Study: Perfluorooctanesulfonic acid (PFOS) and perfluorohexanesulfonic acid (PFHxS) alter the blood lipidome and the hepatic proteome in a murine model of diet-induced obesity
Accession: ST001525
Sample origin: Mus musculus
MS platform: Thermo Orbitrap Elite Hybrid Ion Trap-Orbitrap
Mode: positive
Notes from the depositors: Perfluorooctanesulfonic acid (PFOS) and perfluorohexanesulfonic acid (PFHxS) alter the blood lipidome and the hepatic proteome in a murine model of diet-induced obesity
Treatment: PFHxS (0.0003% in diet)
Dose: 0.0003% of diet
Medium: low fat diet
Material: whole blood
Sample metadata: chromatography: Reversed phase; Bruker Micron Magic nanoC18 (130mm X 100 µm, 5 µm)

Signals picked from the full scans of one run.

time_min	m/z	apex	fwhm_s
44.66	570.546	2.2e3	32
44.66	430.388	2.2e3	29
44.66	366.373	2.1e3	32
44.66	507.380	2.0e3	20
44.66	603.533	1.7e3	36
44.66	402.020	1.7e3	40
44.66	730.573	1.6e3	30
44.66	772.583	1.5e3	32
44.66	594.599	1.3e3	29
44.66	754.573	1.3e3	36
44.66	367.336	1.3e3	24
44.66	933.221	1.2e3	31
44.66	927.266	1.1e3	34
44.66	840.173	1.0e3	31
44.66	969.246	1.0e3	152
44.66	354.346	1.0e3	31
44.66	523.471	1.0e3	29
44.66	703.574	9.8e2	29
44.66	559.130	9.7e2	32
44.66	531.101	8.9e2	86
44.66	983.257	8.1e2	24
44.66	433.047	7.9e2	25
44.74	483.132	7.4e3	27
44.74	579.533	1.5e3	31
44.74	705.187	1.5e3	27
44.74	354.650	1.4e3	44
44.74	778.210	1.2e3	42
44.74	631.565	1.2e3	28
44.74	950.218	1.1e3	42
44.74	513.143	1.1e3	34
44.74	369.428	1.1e3	97
44.74	473.024	1.0e3	42
44.74	714.090	9.1e2	29
44.74	821.552	8.9e2	24
44.74	757.025	6.4e2	29
44.81	785.163	5.6e3	29
44.81	469.117	5.2e3	29
44.81	910.235	1.2e3	37
44.81	1220.344	1.1e3	36
44.81	684.007	1.1e3	60
44.81	1222.343	1.0e3	42
44.81	607.565	9.6e2	26
44.81	467.156	9.2e2	28
44.81	678.175	8.6e2	34
44.81	1149.324	8.0e2	37
44.81	485.114	7.8e2	28
44.81	895.227	7.7e2	38
44.81	535.005	7.1e2	34
44.88	653.123	6.4e3	43
44.88	443.068	1.3e3	142
44.88	699.056	1.1e3	55
44.88	656.120	9.7e2	80
44.88	876.198	8.9e2	39
44.88	566.052	7.9e2	31
44.88	771.076	7.1e2	17
44.88	640.070	7.0e2	24
44.95	491.034	1.3e3	95
44.95	419.038	1.2e3	113
44.95	463.947	7.0e2	40
44.95	529.120	6.6e2	19
44.99	355.497	1.2e3	19
45.03	428.596	6.6e2	15
45.03	508.101	6.3e2	15
45.06	355.550	1.0e3	28
45.06	429.726	9.4e2	17
45.06	382.301	9.1e2	23
45.06	428.625	8.0e2	20
45.06	354.596	6.9e2	17
45.11	355.459	1.0e3	41
45.11	428.492	8.2e2	10
45.13	354.729	8.3e2	37
45.13	355.586	7.8e2	11
45.13	428.460	7.5e2	13
45.13	384.041	6.3e2	17
45.16	427.926	1.8e3	31
45.16	429.614	1.6e3	60
45.16	362.341	1.2e3	37
45.16	429.679	1.2e3	14
45.16	429.503	1.1e3	29
45.16	355.484	1.0e3	32
45.16	429.717	9.3e2	13
45.16	428.658	9.0e2	14
45.16	429.519	8.2e2	28
45.16	429.447	8.0e2	32
45.19	354.661	1.5e3	25
45.19	428.544	1.3e3	16
45.19	429.600	1.2e3	33
45.19	375.102	1.1e3	18
45.19	428.600	9.6e2	41
45.19	429.575	8.8e2	47
45.19	429.736	8.6e2	8
45.19	355.659	8.1e2	12
45.19	428.614	6.7e2	22
45.21	787.163	1.2e3	55
45.24	428.727	8.8e2	54
45.24	389.112	7.9e2	28
45.24	931.202	7.3e2	15
45.27	354.194	1.6e3	35
45.27	429.658	1.3e3	10
45.27	354.666	1.2e3	20
45.27	429.496	1.2e3	19
45.27	428.552	1.1e3	25
45.27	429.541	9.5e2	56
45.27	429.525	8.1e2	15
45.27	429.688	7.7e2	27
45.27	428.634	6.5e2	17
45.34	628.513	3.5e3	17
45.34	796.552	2.1e3	18
45.37	788.613	1.8e3	30
45.37	354.673	1.6e3	54
45.37	355.509	1.4e3	18
45.37	428.513	1.4e3	40
45.37	355.399	8.4e2	51
45.37	895.226	8.0e2	43
45.37	355.418	7.2e2	46
45.44	429.473	1.5e3	27
45.44	513.143	1.1e3	24
45.44	429.699	9.8e2	34
45.50	562.143	1.5e3	26
45.50	413.267	9.8e2	28
45.57	522.117	5.5e3	48
45.57	365.320	2.0e3	22
45.57	594.599	1.9e3	42
45.57	576.158	1.5e3	41
45.57	361.031	1.5e3	67
45.57	875.178	1.4e3	104
45.57	355.339	1.3e3	58
45.57	524.115	1.2e3	60
45.57	726.211	1.1e3	105
45.57	771.076	1.1e3	48
45.57	714.090	9.9e2	44
45.57	577.088	9.3e2	71
45.57	354.346	9.3e2	53
45.57	429.560	8.8e2	35
45.57	754.572	8.7e2	43
45.57	473.023	7.2e2	27
45.64	369.085	1.1e4	56
45.64	640.630	4.3e3	53
45.64	788.612	2.1e3	33
45.64	411.133	1.4e3	59
45.64	354.571	1.3e3	40
45.64	355.598	9.5e2	46
45.64	428.525	9.0e2	30
45.64	619.133	8.7e2	50
45.64	467.372	8.7e2	35
45.64	531.101	8.3e2	34
45.64	428.390	8.1e2	29
45.64	699.056	7.8e2	33
45.64	747.571	7.5e2	34
45.64	485.114	6.4e2	32
45.64	571.549	6.3e2	39
45.64	354.742	6.1e2	24
45.72	1300.317	1.2e3	81
45.72	497.147	1.0e3	35
45.72	538.143	9.5e2	33
45.72	573.145	9.5e2	44
45.72	355.516	8.4e2	24
45.72	821.206	7.7e2	58
45.72	1302.314	7.0e2	39
45.77	914.192	3.5e3	46
45.77	859.202	2.4e3	39
45.77	485.129	2.1e3	32
45.77	571.184	1.3e3	46
45.77	429.510	1.0e3	45
45.77	1054.294	9.4e2	30
45.77	1156.276	8.2e2	30
45.77	355.435	7.9e2	41
45.77	354.817	7.6e2	38
45.77	617.171	7.6e2	21
45.77	355.391	6.4e2	27
45.84	639.627	1.0e4	53
45.84	565.564	8.6e3	43
45.84	593.595	4.7e3	45
45.84	354.347	1.4e3	45
45.84	579.533	1.3e3	56
45.84	429.791	1.3e3	24
45.84	730.572	1.1e3	49
45.84	428.652	1.1e3	24
45.84	578.521	9.9e2	62
45.84	806.567	9.6e2	56
45.84	984.254	8.9e2	21
45.84	703.573	8.2e2	59
45.84	854.246	7.6e2	21
45.84	983.255	6.9e2	37
45.84	471.135	6.9e2	18
45.90	523.113	3.3e3	48
45.90	721.200	1.1e3	53
45.90	1229.296	1.1e3	59
45.90	840.173	1.0e3	21
45.90	457.120	8.8e2	29
45.90	354.620	8.5e2	79
45.90	1295.362	7.0e2	16
45.90	1098.236	6.5e2	37
45.92	850.248	4.8e3	43
45.92	484.133	4.3e3	32
45.92	677.174	2.6e3	39
45.92	933.221	1.9e3	35
45.92	988.210	1.5e3	39
45.92	927.266	1.4e3	65
45.92	690.194	9.5e2	50
